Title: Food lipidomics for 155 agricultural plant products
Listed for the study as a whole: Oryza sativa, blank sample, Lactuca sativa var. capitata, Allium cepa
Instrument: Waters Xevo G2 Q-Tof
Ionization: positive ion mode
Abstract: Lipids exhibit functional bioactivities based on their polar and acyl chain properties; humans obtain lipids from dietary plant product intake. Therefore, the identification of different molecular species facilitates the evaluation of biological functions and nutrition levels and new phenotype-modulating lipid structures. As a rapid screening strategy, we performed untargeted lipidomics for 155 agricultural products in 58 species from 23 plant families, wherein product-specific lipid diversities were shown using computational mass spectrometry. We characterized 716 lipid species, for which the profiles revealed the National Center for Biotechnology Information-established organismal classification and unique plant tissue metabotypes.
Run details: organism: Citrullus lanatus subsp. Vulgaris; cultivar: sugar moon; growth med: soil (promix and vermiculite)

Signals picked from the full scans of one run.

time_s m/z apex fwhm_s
623 167.033 3.3e2 5
623 392.289 8.8e2 3
623 690.495 6.9e2 2
624 893.538 8.6e2 2
624 155.114 4.1e2 4
624 158.157 3.4e2 2
624 114.092 8.6e2 5
624 427.381 7.9e2 3
624 183.151 6.5e2 2
624 695.452 3.2e2 2
625 128.107 1.1e3 12
625 151.124 6.3e2 5
625 129.101 4.9e2 12
625 759.571 3.4e2 1
625 147.930 8.6e2 2
625 301.219 4.5e2 4
625 960.889 8.8e2 5
625 688.485 7.2e2 7
625 147.927 7.2e2 4
625 199.170 5.9e2 2
625 872.589 5.2e2 8
625 137.107 4.2e2 2
625 960.905 5.3e2 7
625 898.868 4.2e2 1
625 934.903 4.1e2 2
625 158.151 3.8e2 4
626 207.156 3.7e2 5
626 536.441 7.3e2 7
626 978.702 3.6e2 2
626 125.109 7.3e2 6
627 893.531 6.7e2 3
627 968.908 4.9e2 2
627 338.333 3.4e2 2
627 111.093 9.8e2 2
627 139.122 7.8e2 4
627 976.746 6.6e2 2
627 922.887 6.3e2 4
627 756.554 4.2e2 9
627 758.559 4.1e2 2
627 279.160 3.9e2 3
627 929.876 8.3e2 2
627 156.138 6.0e2 1
627 961.879 3.9e2 3
628 301.214 5.7e2 4
628 198.159 3.6e2 4
628 155.118 6.3e2 7
628 139.118 4.9e2 2
628 392.302 3.2e2 2
628 928.847 9.0e2 5
628 871.560 8.8e2 3
628 900.871 3.6e2 2
629 977.716 1.1e3 7
629 190.956 9.6e2 4
629 392.287 5.3e2 3
629 1002.920 3.7e2 3
629 219.177 3.3e2 1
629 149.023 1.0e3 9
629 171.144 5.3e2 3
629 954.887 3.6e2 4
629 975.703 1.2e3 4
629 139.122 6.4e2 4
629 142.125 4.6e2 2
629 690.495 4.3e2 1
630 129.102 6.2e2 2
630 894.515 5.6e2 1
630 913.862 1.3e3 4
630 872.552 4.8e2 2
630 915.860 4.3e2 3
630 125.104 5.4e2 1
630 613.576 3.2e2 3
630 693.445 3.1e2 3
630 915.896 4.4e2 2
630 913.835 4.2e2 3
630 419.315 3.3e2 2
631 183.148 1.0e3 2
631 199.170 4.5e2 2
631 923.882 4.3e2 1
631 914.867 9.3e2 6
631 392.284 6.3e2 8
631 537.440 5.4e2 3
631 207.158 5.3e2 4
631 142.122 4.5e2 9
631 158.149 4.4e2 1
632 151.128 4.6e2 2
632 892.538 4.4e2 3
632 155.115 3.8e2 2
632 427.375 6.8e2 5
632 893.545 6.5e2 7
632 171.145 5.6e2 1
632 156.139 4.0e2 5
632 151.120 4.3e2 2
633 139.039 3.6e2 2
633 111.090 1.1e3 5
633 780.559 5.6e2 3
633 757.577 3.7e2 2
634 949.901 6.2e2 3
634 392.293 4.1e2 4
634 926.882 3.5e2 3
634 147.932 1.3e3 20
634 948.902 3.7e2 5
634 149.024 1.1e3 5
634 301.216 6.0e2 3
634 338.340 3.2e2 8
634 680.729 9.7e2 3
634 912.851 7.1e2 2
634 1249.115 3.8e2 3
635 872.572 6.0e2 3
636 894.533 8.4e2 2
636 190.961 5.2e2 2
636 427.370 4.9e2 2
636 171.148 4.8e2 5
636 155.118 5.1e2 2
636 690.511 4.0e2 1
636 427.391 3.7e2 1
636 167.035 4.7e2 2
636 710.468 3.4e2 7
637 680.721 7.6e2 2
637 681.728 5.9e2 2
637 170.153 5.4e2 1
637 693.441 3.5e2 2
637 1125.033 3.3e2 3
637 279.156 3.8e2 2
637 219.176 3.3e2 4
637 1012.909 3.2e2 1
637 936.887 5.2e2 5
637 663.700 3.3e2 1
638 167.032 4.3e2 3
638 536.434 6.1e2 3
638 118.087 5.1e2 2
638 125.110 4.7e2 2
638 893.540 8.1e2 3
638 966.876 4.3e2 3
639 967.922 6.6e2 5
639 139.124 5.1e2 18
639 871.569 1.1e3 8
639 680.731 6.0e2 3
639 690.512 6.9e2 2
639 338.339 3.9e2 3
639 436.343 3.6e2 2
639 190.958 9.2e2 9
639 171.131 3.7e2 2
639 824.754 3.1e2 2
640 954.903 9.3e2 1
640 758.553 6.6e2 2
640 188.961 5.4e2 1
640 894.549 8.1e2 2
640 151.124 5.4e2 2
640 121.121 4.9e2 2
640 279.161 4.8e2 2
640 167.036 4.7e2 2
640 188.957 7.6e2 2
640 392.282 5.9e2 5
640 158.157 5.7e2 1
640 967.882 5.3e2 3
641 125.107 7.8e2 5
641 129.104 5.5e2 6
641 427.370 4.1e2 2
641 279.155 4.0e2 3
641 171.150 5.2e2 5
641 892.522 4.6e2 1
641 183.142 4.3e2 2
642 954.900 1.4e3 4
642 953.889 1.2e3 2
642 917.827 4.7e2 4
642 782.558 3.7e2 2
642 940.891 5.0e2 4
643 914.873 1.1e3 5
643 139.120 6.3e2 2
643 338.335 4.5e2 2
643 968.893 4.3e2 2
643 953.904 9.2e2 2
643 936.881 6.7e2 2
643 142.120 3.6e2 2
643 207.157 3.2e2 3
643 171.154 5.5e2 2
643 170.154 3.9e2 4
643 199.170 3.2e2 4
644 188.960 7.9e2 3
644 167.040 3.8e2 2
644 170.129 1.4e3 20
644 690.512 3.4e2 2
644 688.495 7.1e2 8
644 712.483 4.0e2 2
644 183.149 8.6e2 16
644 129.104 6.7e2 2
644 710.468 5.4e2 2
644 142.123 4.9e2 3
644 167.029 4.7e2 3
644 936.892 3.8e2 2
644 199.175 3.1e2 3
645 450.361 3.3e2 3
645 953.889 6.0e2 3
645 450.354 5.5e2 3
645 955.925 3.9e2 1
645 184.145 5.2e2 1
646 978.863 1.3e3 2
646 279.160 5.5e2 2
646 188.957 1.2e3 5
646 979.848 9.2e2 2
646 1217.959 3.2e2 2
